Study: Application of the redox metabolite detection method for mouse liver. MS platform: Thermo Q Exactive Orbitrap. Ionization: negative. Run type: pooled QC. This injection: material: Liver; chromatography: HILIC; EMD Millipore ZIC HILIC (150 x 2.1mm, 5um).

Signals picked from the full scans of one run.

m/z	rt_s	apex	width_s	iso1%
332.063	690	2.1e5	7	18
259.984	690	1.8e5	4	-
364.991	690	1.7e5	4	22
426.938	690	1.7e5	4	-
260.993	690	1.6e5	4	-
359.043	690	1.1e5	4	-
665.110	690	7.6e4	4	33
276.988	690	6.4e4	4	-
350.976	690	6.2e4	4	-
416.948	690	4.9e4	7	-
295.886	690	4.2e4	7	-
527.044	690	4.0e4	7	-
278.999	690	3.7e4	6	-
362.994	690	3.7e4	7	-
275.013	690	3.4e4	4	-
308.099	690	3.3e4	4	-
297.883	690	2.9e4	6	-
222.915	691	9.4e4	20	-
96.977	691	8.2e4	46	-
188.940	691	7.0e4	28	-
166.054	691	7.0e4	105	-
190.036	691	5.7e4	13	-
224.083	691	4.0e4	11	-
93.019	691	3.1e4	9	-
196.929	691	2.8e4	18	-
481.040	691	2.8e4	4	-
192.920	694	5.6e4	74	-
643.119	694	3.4e4	13	-
140.966	694	2.9e4	22	-
258.891	694	2.9e4	20	-
228.932	695	5.8e4	22	-
262.908	695	3.4e4	17	-
172.958	696	1.9e5	55	-
154.947	696	6.5e4	50	-
140.978	696	6.5e4	39	-
176.942	696	2.9e4	28	-
286.060	698	1.0e5	4	-
503.055	698	8.9e4	4	-
367.053	698	6.9e4	4	-
332.063	698	6.6e4	4	-
116.960	698	3.9e4	118	-
259.961	698	3.8e4	18	-
206.950	698	3.6e4	26	-
150.963	698	3.3e4	11	-
173.082	698	3.2e4	55	-
184.968	698	2.9e4	39	-
210.972	700	1.4e5	15	-
93.001	700	5.0e4	121	-
110.970	700	4.1e4	11	-
209.976	700	3.7e4	13	-
93.019	700	3.3e4	11	-
258.921	700	3.2e4	25	-
216.935	700	2.9e4	11	-
288.950	702	2.1e5	10	-
270.939	702	5.9e4	12	-
287.953	702	5.7e4	9	-
135.045	702	5.0e4	68	-
366.928	702	4.1e4	8	-
185.118	702	3.4e4	48	-
199.098	702	2.9e4	15	-
286.060	705	1.4e5	7	-
110.025	705	1.4e5	166	-
332.063	705	1.2e5	7	-
265.020	705	6.0e4	10	-
198.954	705	5.2e4	35	-
137.036	705	5.0e4	44	-
166.975	705	3.4e4	24	-
652.100	705	2.9e4	13	-
380.544	705	2.8e4	13	-
588.076	706	4.4e4	13	22
313.004	707	7.2e4	20	-
635.127	707	6.9e4	14	23
306.568	707	5.9e4	11	39
677.095	707	5.3e4	17	46
278.034	707	5.0e4	11	-
353.062	707	3.8e4	12	-
216.981	707	3.8e4	24	-
334.026	707	3.5e4	15	-
112.040	707	3.5e4	35	-
74.994	707	3.1e4	63	-
671.079	708	5.4e4	17	39
273.002	708	3.7e4	12	-
655.112	709	2.0e5	16	29
93.035	709	1.5e5	438	-
168.964	709	6.5e4	20	-
261.073	709	5.5e4	11	-
641.111	709	4.8e4	8	-
152.535	709	4.8e4	11	-
247.057	709	4.5e4	11	-
138.971	709	4.0e4	15	-
166.041	709	3.8e4	18	-
154.087	709	3.7e4	96	-
169.124	709	3.2e4	13	-
338.049	709	2.9e4	13	-
93.019	709	2.9e4	11	-
352.061	710	1.5e5	12	-
667.067	710	1.3e5	14	39
649.095	710	1.0e5	14	47
257.982	711	3.9e5	4	11
286.060	711	3.5e5	4	7
171.007	711	3.4e5	13	-
124.007	711	3.1e5	9	-
709.116	711	3.0e5	13	34
570.999	711	3.0e5	4	15
304.061	711	2.5e5	4	-
346.056	711	2.2e5	4	-
306.067	711	2.2e5	12	-
332.063	711	2.1e5	4	-
426.938	711	1.9e5	4	12
364.991	711	1.8e5	4	-
359.043	711	1.7e5	4	-
731.099	711	1.6e5	13	34
367.052	711	1.4e5	4	-
333.029	711	8.9e4	9	-
323.029	711	8.1e4	6	-
186.005	711	7.2e4	13	-
260.993	711	7.0e4	4	-
347.040	711	6.7e4	4	-
272.089	711	5.8e4	11	-
278.998	711	5.6e4	6	-
276.987	711	5.5e4	6	-
502.024	711	5.0e4	4	-
241.145	711	3.6e4	7	-
535.085	711	3.6e4	8	-
123.056	711	3.5e4	37	-
168.013	711	3.4e4	9	-
141.019	711	3.3e4	11	-
340.204	711	3.3e4	8	-
123.009	711	3.0e4	26	-
312.172	711	2.9e4	4	-
294.180	711	2.9e4	7	-
216.910	713	1.2e5	13	-
753.084	713	9.0e4	15	36
554.125	713	7.1e4	12	-
365.037	713	6.2e4	11	-
154.015	713	5.9e4	39	-
98.956	713	5.1e4	13	-
775.066	713	3.2e4	15	-
617.155	713	3.1e4	11	-
306.077	713	2.9e4	11	-
194.928	713	2.9e4	11	-
690.097	713	2.8e4	10	-
356.977	713	2.7e4	7	-
275.018	715	1.1e5	20	-
118.942	716	2.5e5	20	-
129.092	716	1.6e5	309	-
151.040	716	1.2e5	177	-
173.009	716	9.3e4	15	-
158.935	716	8.9e4	15	-
152.918	716	4.7e4	15	-
224.907	716	3.9e4	13	-
221.182	716	3.4e4	24	-
238.891	716	3.2e4	9	-
101.061	718	1.9e5	207	-
154.985	718	9.2e4	9	-
317.936	718	7.5e4	8	-
220.147	718	4.2e4	9	-
169.992	720	3.6e5	33	-
503.055	720	3.6e5	7	28
259.985	720	2.5e5	4	-
286.060	720	2.2e5	7	-
570.998	720	2.0e5	3	24
171.007	720	2.0e5	9	-
364.991	720	2.0e5	6	-
138.986	720	1.9e5	22	-
260.993	720	1.9e5	6	-
115.040	720	1.6e5	245	-
346.056	720	1.6e5	8	-
101.024	720	1.5e5	133	-
332.063	720	1.4e5	8	-
426.938	720	1.3e5	4	-
276.987	720	1.2e5	7	-
321.985	720	9.3e4	7	-
177.029	720	8.0e4	15	-
416.948	720	7.5e4	7	-
259.977	720	7.2e4	3	-
198.059	720	6.2e4	9	-
665.110	720	5.9e4	6	-
347.039	720	5.4e4	7	-
235.122	720	5.3e4	4	-
340.126	720	4.2e4	7	-
371.084	720	4.2e4	7	-
205.036	720	4.2e4	11	-
254.991	720	3.8e4	11	-
339.918	720	3.7e4	10	-
295.885	720	3.3e4	7	-
305.212	720	2.9e4	7	-
153.990	722	1.1e5	7	-
442.018	722	7.7e4	15	-
164.955	722	4.0e4	13	-
152.035	722	3.9e4	50	-
221.182	722	3.6e4	11	-
262.908	722	3.2e4	7	-
237.967	722	2.9e4	7	-
121.030	724	3.5e5	164	-
124.987	724	5.3e4	28	-
267.233	724	4.3e4	7	-
198.001	726	1.7e5	28	-
440.945	726	1.2e5	18	-
317.945	726	9.3e4	21	-
361.910	726	3.3e4	7	-
241.145	726	3.2e4	9	-
299.045	726	2.9e4	7	-
136.994	729	1.4e5	24	-
168.984	729	1.2e5	24	-
125.995	729	1.1e5	24	-
167.989	729	9.5e4	28	-
109.007	729	9.5e4	20	-
125.007	729	5.9e4	22	-
277.959	729	5.7e4	9	-
250.145	729	5.5e4	7	-
105.022	729	5.3e4	17	-
82.996	729	5.1e4	13	-
281.969	729	4.6e4	11	-
221.964	729	4.4e4	7	-
396.972	729	4.4e4	4	-
661.923	729	4.0e4	7	-
496.902	729	3.7e4	7	-
308.981	729	3.6e4	7	-
227.128	729	3.6e4	7	-
227.072	729	3.4e4	11	-
420.958	730	3.0e4	13	-
259.961	731	2.4e5	26	16
197.972	731	2.2e5	30	-
98.490	731	1.9e5	13	-
197.969	731	1.5e5	22	-
108.992	731	1.2e5	26	-
171.007	731	1.1e5	17	-
293.937	731	1.1e5	25	-
339.928	731	6.5e4	23	-
166.040	731	6.3e4	9	-
135.045	731	5.8e4	9	-
441.949	731	4.8e4	7	-
434.928	731	4.6e4	15	-
639.941	731	4.3e4	15	-
655.905	731	3.5e4	7	-
341.907	731	3.2e4	7	-
562.875	731	3.2e4	13	-
135.986	733	2.7e5	24	-
108.000	733	1.9e5	24	-
80.965	733	1.6e5	248	-
253.944	733	1.5e5	23	-
125.002	733	1.5e5	26	-
604.071	733	1.4e5	13	27
198.060	733	1.4e5	9	-
338.989	733	1.2e5	15	-
156.001	733	1.1e5	17	-
197.958	733	9.7e4	13	-
301.532	733	6.7e4	13	-
638.033	733	5.9e4	11	-
275.935	733	4.3e4	7	-
237.967	733	4.3e4	7	-
231.031	733	3.6e4	7	-
280.207	733	2.8e4	7	-
418.963	734	3.1e5	16	17
462.067	735	1.4e5	14	7
153.991	735	1.1e5	20	-
200.994	735	1.1e5	28	-
197.912	735	1.0e5	22	-
143.071	735	9.0e4	394	-
462.926	735	6.7e4	17	-
235.943	735	5.9e4	24	-
318.512	735	5.7e4	11	-
224.083	735	4.9e4	11	-
484.049	735	4.3e4	9	-
396.972	735	3.6e4	9	-
462.896	735	3.1e4	21	-
277.144	735	2.7e4	7	-
230.530	737	2.0e5	10	-
275.964	737	5.8e4	9	-
250.145	737	5.5e4	5	-
456.909	737	3.7e4	18	-
502.919	737	3.2e4	15	-
128.035	739	1.5e5	92	-
325.933	739	1.0e5	27	-
364.991	739	8.0e4	20	-
359.909	739	6.5e4	23	-
177.029	739	5.1e4	13	-
365.926	739	4.7e4	13	-
123.056	739	4.6e4	17	-
103.040	739	4.1e4	74	-
123.009	739	3.7e4	15	-
369.000	739	3.6e4	14	-
399.901	739	2.8e4	9	-
113.025	742	6.9e4	108	-
220.147	742	5.4e4	10	-
173.009	742	5.2e4	22	-
264.952	742	4.5e4	11	-
294.180	742	2.8e4	7	-
288.918	743	9.2e4	74	-
85.030	744	6.1e4	131	-
160.062	744	4.3e4	13	-
197.914	744	3.4e4	9	-
227.072	744	3.1e4	34	-
237.967	744	3.1e4	11	-
141.019	744	2.9e4	33	-
220.936	744	2.8e4	10	-
162.960	746	1.0e5	13	-
212.003	746	3.7e4	31	-
183.968	746	3.4e4	120	-
96.985	746	3.0e4	53	-
92.025	746	2.8e4	26	-
158.944	750	6.3e4	90	-
192.920	753	5.3e4	104	-
224.916	755	6.3e4	95	-
258.891	755	3.4e4	32	-
116.960	757	3.8e4	307	-
148.962	757	2.8e4	39	-
96.978	759	7.2e4	35	-
174.947	759	3.2e4	35	-
216.015	761	4.9e4	18	-
152.927	761	3.3e4	72	-
162.961	764	1.2e5	18	-
116.983	764	3.5e4	20	-
240.871	766	5.3e4	20	-
228.205	766	4.0e4	13	-
234.872	766	3.3e4	18	-
111.020	766	2.9e4	37	-
306.985	767	2.3e5	4	11
503.055	767	7.3e4	4	-
257.982	767	6.8e4	12	-
100.986	768	2.2e5	195	-
145.014	768	1.1e5	77	-
229.959	768	7.1e4	27	-
237.871	768	3.9e4	15	-
179.056	768	2.9e4	63	-
238.870	770	4.8e4	14	-
241.145	770	2.9e4	19	-
162.961	772	1.2e5	22	-
93.001	772	4.5e4	57	-
285.155	772	4.3e4	15	-
264.952	772	3.4e4	9	-
131.083	775	4.0e5	26	7
135.030	775	2.4e5	39	-
124.008	775	1.8e5	31	-
154.947	775	1.6e5	37	-
295.885	775	8.3e4	12	-
297.883	775	7.2e4	12	-
177.029	775	4.7e4	33	-
189.004	777	7.2e4	18	-
122.968	779	1.1e5	61	-
115.077	781	3.8e5	37	-
503.056	781	3.4e4	6	-
122.033	781	3.2e4	129	-
116.035	783	2.9e4	48	-
135.945	785	2.8e4	77	-
140.978	788	1.2e5	61	-
169.124	788	3.3e4	72	-
305.213	788	3.1e4	9	-
90.971	790	2.6e5	243	-
105.936	790	3.8e4	100	-
503.056	790	3.1e4	9	-
280.905	790	2.9e4	8	-
74.994	792	4.5e4	275	-
416.948	792	3.4e4	52	-
159.067	792	3.3e4	61	-
121.030	794	2.9e5	9	-
115.077	799	3.2e5	7	-
222.915	801	2.2e5	413	-
246.930	801	5.7e4	43	-
264.909	801	3.7e4	33	-
280.874	801	3.1e4	43	-
115.077	805	3.2e5	13	-
239.140	805	3.4e4	54	-
137.967	805	2.9e4	33	-
204.913	807	6.9e4	311	-
298.914	807	3.1e4	14	-
90.972	810	2.6e5	9	-
187.062	812	2.9e4	13	-
154.948	814	1.8e5	61	-
320.897	814	3.4e4	27	-
194.940	814	3.3e4	111	-
344.854	814	2.8e4	10	-
180.958	816	7.0e4	416	-
198.954	816	6.2e4	216	-
258.921	816	5.4e4	91	-
394.852	816	3.2e4	24	-
117.056	816	2.8e4	81	-
121.030	818	2.9e5	24	-
162.961	818	1.4e5	52	-
244.906	818	5.3e4	37	-
220.147	820	3.7e4	9	-
151.077	823	2.8e4	184	-
155.072	825	3.1e4	68	-
296.883	825	2.9e4	24	-
121.030	827	3.1e5	15	-
213.982	827	2.0e5	26	-
232.925	827	8.9e4	115	-
364.992	827	3.9e4	10	-
503.055	827	3.0e4	8	-
326.188	828	3.4e4	33	-
93.019	829	3.4e4	18	-
298.047	829	3.1e4	14	-
312.173	829	3.0e4	91	-
134.973	829	2.9e4	85	-
145.098	831	1.8e5	9	-
194.906	836	4.5e4	52	-
174.955	836	4.2e4	139	-
207.139	836	2.9e4	27	-
146.966	838	3.8e4	59	-
